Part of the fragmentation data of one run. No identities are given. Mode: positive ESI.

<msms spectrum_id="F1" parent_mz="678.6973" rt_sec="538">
<mz>367.1407 524.1736 660.2650 525.1145 567.1227 642.1253 350.1747 368.1140 349.1064 366.0690 554.2307 371.1367 331.1178 273.9780 330.0803 538.1665 555.0583 479.1904 385.1601 526.1274 401.1228 365.1256 661.2619 348.1433 662.1938 347.1085 478.1931 496.0630</mz>
<intensity>999 465 344 310 243 215 213 213 209 197 124 117 116 106 78 78 73 66 65 65 63 60 59 58 54 52 49 47</intensity>
</msms>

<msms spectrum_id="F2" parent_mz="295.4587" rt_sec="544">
<mz>277.1761 157.0972 278.2051 259.1936 248.0122 161.1388 165.1331 151.0733 241.1430 175.1002 231.1849 149.1769 133.1326 179.1721 159.1865 235.1861 163.1951 153.1150 139.1108 111.1277 199.1461 135.1181 279.2010 173.1023 221.0558 189.1816 260.1825 167.1227</mz>
<intensity>999 204 135 126 124 100 88 85 81 75 62 58 58 57 52 37 35 31 30 30 29 27 26 24 24 24 23 23</intensity>
</msms>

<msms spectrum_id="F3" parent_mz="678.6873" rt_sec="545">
<mz>661.2093 461.1678 401.1812 367.1369 578.0303 660.3101 601.2340 524.1952 659.3198 529.1652 659.9877 525.2539 658.9901 643.2672 333.2156 642.2092 533.1713 514.1368 515.1112 625.2584 644.1872 658.1106 366.0908 349.1648 493.1608 555.1527 661.5611 509.1364</mz>
<intensity>999 814 748 571 436 420 326 317 303 292 290 288 272 271 256 247 236 233 224 208 206 200 198 184 180 177 175 169</intensity>
</msms>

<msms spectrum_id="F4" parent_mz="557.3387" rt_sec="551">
<mz>539.0275 525.0525 526.0391 539.9791 527.0398 541.0374 513.0765 511.0941</mz>
<intensity>999 360 336 287 119 81 67 22</intensity>
</msms>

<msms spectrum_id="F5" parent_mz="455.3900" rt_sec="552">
<mz>269.1126 395.2224 438.1992 420.1938 396.2018 436.2405 209.0967 439.2234 172.0496 437.1823 421.2066 393.2634 270.0992 239.1492 297.0691 251.1557 402.1458 241.1396 227.1090 192.1413 410.2134 403.1625 267.1996 437.3864 351.2921 408.2612 397.0440 409.1753</mz>
<intensity>999 995 481 305 247 163 150 107 101 99 95 86 82 81 73 70 68 65 56 53 48 47 46 41 38 37 36 33</intensity>
</msms>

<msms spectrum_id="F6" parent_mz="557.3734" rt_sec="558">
<mz>539.0520 525.0189 526.0706 539.9897 527.0294 187.1050 513.0934 353.1934 355.2327 371.1200 337.1400 541.0231 185.1354 528.0231 521.2115 354.1763 169.2042 540.2429 371.2656 351.9434 515.1071 537.2417 203.1112 493.0845 275.1172 300.9906 167.1201 168.8395</mz>
<intensity>999 422 315 270 97 71 65 58 56 56 54 48 34 34 31 30 25 22 22 18 18 15 13 13 12 12 12 11</intensity>
</msms>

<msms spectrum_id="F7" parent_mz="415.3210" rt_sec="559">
<mz>119.0885 169.1061 187.1011 133.1061 397.1835 151.0686 294.9994 360.0773 373.2152 277.0800 398.2079 247.0805 279.0813 259.0549 395.3309 371.1908 295.1651 396.3154 229.1203 337.0732 396.8691 399.1694 246.8257 355.1551 269.9664 340.3539 362.2631 341.1503</mz>
<intensity>999 632 589 350 348 302 288 251 181 163 155 154 138 137 134 122 121 117 116 103 103 98 88 84 77 71 68 63</intensity>
</msms>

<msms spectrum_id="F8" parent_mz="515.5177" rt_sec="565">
<mz>337.2365 169.0854 497.2402 187.0728 355.0688 151.1408 336.8701 415.2256 188.0816 338.2737 170.1982 498.2962 336.3016 329.0783 319.1709 152.1963 329.3041 429.9905 355.2839 356.1218 481.2685 291.3033 414.7802 186.1846 498.9286 161.1344 497.8428 367.9422</mz>
<intensity>999 729 646 496 283 207 153 123 94 94 92 85 83 82 79 69 52 50 50 42 40 37 37 36 35 35 33 31</intensity>
</msms>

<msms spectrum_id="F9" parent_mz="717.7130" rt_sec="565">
<mz>531.2317 557.2534 532.2035 371.1243 369.2100 558.2574 555.2828 533.1653 379.2206 575.3580 556.3350 395.2826 372.1413 559.1498 202.9547 682.1544 617.2665 680.3345 527.0856 516.3338 612.6795 688.6487 556.5524 571.3081 698.0535 700.4777 698.9363 370.0701</mz>
<intensity>999 395 296 291 100 81 79 71 52 39 36 35 34 31 24 23 20 20 18 17 16 15 14 14 13 12 12 11</intensity>
</msms>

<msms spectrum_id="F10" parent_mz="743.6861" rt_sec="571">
<mz>557.2430 371.1558 581.3037 395.2312 558.2636 389.1580 575.2482 725.3520 457.1747 396.2444 582.2236 559.2639 372.2047 645.1669 582.4212 539.2334 576.1743 617.2695 458.2030 555.1948 643.0539 683.4099 202.9828 564.2474 431.1319 563.0856 519.3409 646.2203</mz>
<intensity>999 364 290 207 185 101 99 60 56 53 50 41 39 34 31 28 26 24 21 21 19 17 17 17 16 16 15 15</intensity>
</msms>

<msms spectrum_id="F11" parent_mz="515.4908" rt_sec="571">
<mz>187.0888 169.1371 497.2807 337.1988 355.1450 151.1271 329.2001 415.2350 188.1349 354.7035 338.1630 498.2837 496.3293 170.1642 311.1437 354.3847 479.3217 229.0016 354.1330 478.9860 319.2447 356.1442 355.9077 480.2247 353.8781 161.1468 414.9024 143.1678</mz>
<intensity>999 840 584 541 379 273 253 221 83 79 68 66 55 50 46 43 32 30 29 29 29 29 26 23 22 22 21 21</intensity>
</msms>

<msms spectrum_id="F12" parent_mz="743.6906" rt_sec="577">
<mz>557.2467 371.1483 581.3022 558.2407 395.2450 725.4005 582.2821 539.2529 372.1340 396.2609 575.2854 645.2996 544.3317 726.4590 379.2233 555.2391 723.3175 519.3581 459.1243 617.2870 389.1356 559.2778 543.3860 520.3893 345.0547 209.1266 203.0240 643.1630</mz>
<intensity>999 658 345 285 218 162 106 91 88 60 59 57 50 46 45 37 37 36 34 32 31 29 28 24 22 22 22 20</intensity>
</msms>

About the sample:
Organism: Fungi
Instrument: amaZon X
Preparation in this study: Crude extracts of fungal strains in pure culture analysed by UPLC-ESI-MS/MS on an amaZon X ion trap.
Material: crude extract of pure fungal culture
Method: UPLC-ESI-MS/MS, amaZon X
Setting: root endosphere isolate
Data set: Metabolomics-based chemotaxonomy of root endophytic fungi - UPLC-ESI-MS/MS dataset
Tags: Endophytes, Fungi
MassIVE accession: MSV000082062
